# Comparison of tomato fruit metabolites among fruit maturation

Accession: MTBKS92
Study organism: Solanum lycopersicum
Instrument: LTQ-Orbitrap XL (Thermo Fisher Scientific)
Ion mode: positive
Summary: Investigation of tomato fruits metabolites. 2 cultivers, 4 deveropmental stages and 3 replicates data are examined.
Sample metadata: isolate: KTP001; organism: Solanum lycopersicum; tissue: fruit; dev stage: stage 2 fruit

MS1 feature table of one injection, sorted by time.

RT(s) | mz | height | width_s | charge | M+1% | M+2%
594 | 291.174 | 3.9e4 | 15 | - | - | -
594 | 577.717 | 3.4e4 | 17 | - | - | -
596 | 366.177 | 3.3e4 | 9 | - | - | -
600 | 167.070 | 3.3e4 | 16 | - | - | -
602 | 434.238 | 1.1e5 | 14 | 1 | 20 | -
602 | 411.162 | 5.3e4 | 18 | 1 | 35 | -
602 | 214.067 | 4.4e4 | 16 | - | - | -
602 | 794.381 | 3.8e4 | 12 | - | - | -
602 | 427.127 | 3.5e4 | 9 | - | - | -
602 | 413.139 | 3.3e4 | 11 | - | - | -
603 | 131.086 | 1.8e5 | 16 | - | - | -
603 | 191.107 | 9.7e4 | 17 | 1 | 16 | -
603 | 199.289 | 6.3e4 | 21 | - | - | -
603 | 443.100 | 4.8e4 | 14 | - | - | -
605 | 389.180 | 5.8e4 | 15 | - | - | -
607 | 193.086 | 5.8e4 | 15 | - | - | -
607 | 577.926 | 3.4e4 | 42 | - | - | -
607 | 984.356 | 3.3e4 | 14 | 1 | 36 | -
608 | 340.160 | 3.9e4 | 12 | - | - | -
608 | 390.176 | 3.2e4 | 8 | - | - | -
610 | 238.055 | 4.7e4 | 17 | - | - | -
610 | 822.303 | 4.4e4 | 14 | 1 | 40 | -
610 | 578.063 | 4.4e4 | 8 | - | - | -
612 | 582.239 | 2.0e5 | 9 | 1 | 26 | -
612 | 145.028 | 6.6e4 | 9 | - | - | -
612 | 457.155 | 5.4e4 | 12 | - | - | -
612 | 181.050 | 4.2e4 | 15 | - | - | -
612 | 190.061 | 3.7e4 | 40 | - | - | -
612 | 190.071 | 3.5e4 | 49 | - | - | -
612 | 577.887 | 3.4e4 | 15 | - | - | -
612 | 190.075 | 3.4e4 | 45 | - | - | -
612 | 577.972 | 3.2e4 | 13 | - | - | -
613 | 163.041 | 7.5e4 | 18 | - | - | -
613 | 327.110 | 6.3e4 | 8 | - | - | -
613 | 355.079 | 5.1e4 | 17 | - | - | -
613 | 387.201 | 4.7e4 | 6 | - | - | -
613 | 577.832 | 4.5e4 | 12 | 3 | 62 | -
613 | 190.064 | 4.3e4 | 36 | - | - | -
613 | 549.254 | 4.0e4 | 10 | - | - | -
613 | 190.047 | 3.7e4 | 38 | - | - | -
